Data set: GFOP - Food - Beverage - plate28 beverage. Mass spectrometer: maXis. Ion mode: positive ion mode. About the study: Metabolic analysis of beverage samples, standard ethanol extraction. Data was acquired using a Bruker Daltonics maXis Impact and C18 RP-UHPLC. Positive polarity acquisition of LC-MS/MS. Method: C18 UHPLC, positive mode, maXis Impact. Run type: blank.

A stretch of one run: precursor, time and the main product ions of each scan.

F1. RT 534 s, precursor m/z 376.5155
<mz>203.139 212.146 295.194 296.198 313.206 314.209 331.215 332.219 333.219 349.227</mz>
<intensity>5 4 14 4 52 14 100 17 4 6</intensity>

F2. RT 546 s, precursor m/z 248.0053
<mz>100.973 116.968 134.977 152.988 170.999 185.129 194.134 198.129 200.127 203.139 212.144 219.074 221.149 233.087</mz>
<intensity>35 66 80 47 28 14 26 16 17 69 100 15 73 23</intensity>

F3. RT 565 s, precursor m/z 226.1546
<mz>100.974 116.968 118.984 132.963 134.977 150.973 152.989 156.889 168.985 171.000 192.909 210.924 212.144 221.151</mz>
<intensity>39 74 23 21 100 26 57 23 19 29 30 26 25 33</intensity>

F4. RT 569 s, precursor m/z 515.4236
<mz>203.139 212.145 221.150 233.139 242.144 350.279 350.777 359.282 359.781 360.286 368.286 368.788 369.289 387.261</mz>
<intensity>18 38 47 25 40 36 19 86 53 18 100 35 15 16</intensity>

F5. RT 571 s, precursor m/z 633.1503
<mz>223.063 225.054 285.008 287.008 299.062 300.062 301.058 355.071 356.071 357.068 358.068 359.280 361.026 633.150</mz>
<intensity>10 5 6 5 8 6 8 12 10 23 5 5 5 100</intensity>

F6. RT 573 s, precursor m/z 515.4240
<mz>203.139 212.145 221.150 233.142 242.145 350.276 350.776 359.282 359.783 360.285 368.286 368.787 369.288 387.260</mz>
<intensity>23 31 47 36 63 36 23 100 63 35 90 63 21 28</intensity>

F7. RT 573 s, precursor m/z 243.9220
<mz>100.973 116.968 134.978 152.989 156.890 170.998 174.901 194.134 203.139 207.131 210.921 212.145 221.149 233.089</mz>
<intensity>52 68 82 65 21 32 24 44 77 26 27 87 100 20</intensity>

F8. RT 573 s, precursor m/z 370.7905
<mz>212.146 221.150 233.140 242.148 352.276 352.778 353.279 359.248 359.281 361.279 361.778 368.291 368.423 368.787</mz>
<intensity>10 15 15 11 100 69 19 10 13 19 13 12 11 10</intensity>

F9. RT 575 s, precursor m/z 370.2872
<mz>324.244 331.253 338.237 352.276 352.778 353.280 354.273 361.282 361.783</mz>
<intensity>4 4 3 100 50 12 3 12 6</intensity>

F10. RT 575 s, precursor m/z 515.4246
<mz>203.141 212.145 221.150 233.140 242.147 350.277 350.777 351.276 359.282 359.784 360.284 368.287 368.787 369.290</mz>
<intensity>15 35 26 17 37 28 14 12 100 44 20 78 49 13</intensity>

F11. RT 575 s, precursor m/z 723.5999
<mz>184.072 352.277 352.781 361.282 369.252 370.284 378.255 387.262 405.266 720.598 721.096 721.589 723.601</mz>
<intensity>1 2 1 1 1 1 2 2 1 1 2 1 100</intensity>

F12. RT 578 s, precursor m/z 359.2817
<mz>314.258 321.269 321.768 342.292 342.794 343.293 344.289</mz>
<intensity>6 9 5 100 51 11 5</intensity>

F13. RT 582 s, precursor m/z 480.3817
<mz>109.101 265.251 321.208 339.221 340.225 357.232 358.234 359.242</mz>
<intensity>6 5 13 100 12 33 6 6</intensity>

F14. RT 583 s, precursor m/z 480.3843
<mz>111.118 321.210 339.221 340.221 341.232 357.234 359.248</mz>
<intensity>5 24 100 17 6 38 5</intensity>

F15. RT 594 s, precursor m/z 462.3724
<mz>107.084 135.117 321.210 322.216 339.221 340.223 341.227 343.217 347.185 357.230 358.235 359.243</mz>
<intensity>3 4 26 4 100 25 3 4 3 32 7 8</intensity>

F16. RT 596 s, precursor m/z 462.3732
<mz>95.086 121.102 149.014 149.131 321.209 322.215 337.205 339.221 340.222 341.231 357.231 358.236 359.242</mz>
<intensity>4 4 3 4 21 4 4 100 19 6 29 9 3</intensity>

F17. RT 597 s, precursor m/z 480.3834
<mz>97.102 135.116 321.211 339.222 340.225 357.232 358.230</mz>
<intensity>3 3 20 100 20 34 4</intensity>

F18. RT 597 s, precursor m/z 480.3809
<mz>109.102 265.253 321.210 339.221 340.224 341.234 357.232 358.235 359.248</mz>
<intensity>3 4 14 100 12 3 37 8 3</intensity>

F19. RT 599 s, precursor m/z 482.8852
<mz>121.100 135.117 265.252 321.210 322.215 337.208 339.220 340.224 341.226 357.232 358.235</mz>
<intensity>5 5 6 19 8 4 100 25 3 34 9</intensity>

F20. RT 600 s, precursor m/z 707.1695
<mz>223.063 225.061 285.010 299.062 300.062 301.060 355.069 356.071 357.069 359.030 360.028 361.026 373.099 707.169</mz>
<intensity>7 4 4 6 4 5 7 7 12 5 4 5 4 100</intensity>

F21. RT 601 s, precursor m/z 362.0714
<mz>149.041 167.057 223.060 225.043 226.044 241.022 251.043 281.025 288.052 289.053 297.054 315.044 346.042 355.048</mz>
<intensity>15 15 18 93 31 24 28 16 100 25 27 31 15 19</intensity>

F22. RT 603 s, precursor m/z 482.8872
<mz>121.101 265.249 321.211 322.211 337.205 339.221 340.225 341.228 357.231 358.233</mz>
<intensity>4 3 16 4 4 100 20 4 34 7</intensity>

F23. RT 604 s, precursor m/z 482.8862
<mz>109.101 135.115 321.209 322.215 339.221 340.223 357.230 358.237</mz>
<intensity>3 4 17 5 100 19 34 7</intensity>

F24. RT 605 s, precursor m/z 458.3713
<mz>121.103 250.932 321.207 331.214 339.221 340.218 347.177 357.232</mz>
<intensity>5 7 14 6 100 15 6 38</intensity>

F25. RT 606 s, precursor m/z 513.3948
<mz>121.100 265.254 321.208 331.211 339.220 340.224 341.238 343.218 357.233 423.262</mz>
<intensity>7 6 18 7 100 21 9 6 29 7</intensity>

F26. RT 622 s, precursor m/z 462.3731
<mz>95.084 321.211 339.221 340.223 341.231 343.217 357.231 358.235</mz>
<intensity>3 19 100 18 4 3 33 7</intensity>

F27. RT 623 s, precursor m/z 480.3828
<mz>95.086 135.116 321.211 322.214 339.221 340.225 357.232 358.235</mz>
<intensity>3 4 13 4 100 16 35 7</intensity>

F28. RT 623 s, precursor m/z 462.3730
<mz>109.101 135.114 321.211 322.212 339.221 340.223 341.231 357.231 358.234</mz>
<intensity>3 4 18 4 100 20 3 33 5</intensity>

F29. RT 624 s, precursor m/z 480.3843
<mz>95.086 265.253 321.210 339.221 340.227 357.231 358.233</mz>
<intensity>3 4 16 100 14 34 4</intensity>

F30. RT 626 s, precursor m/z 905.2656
<mz>135.119 265.252 339.221 603.535 604.539 605.540 905.262</mz>
<intensity>4 14 6 100 47 13 3</intensity>
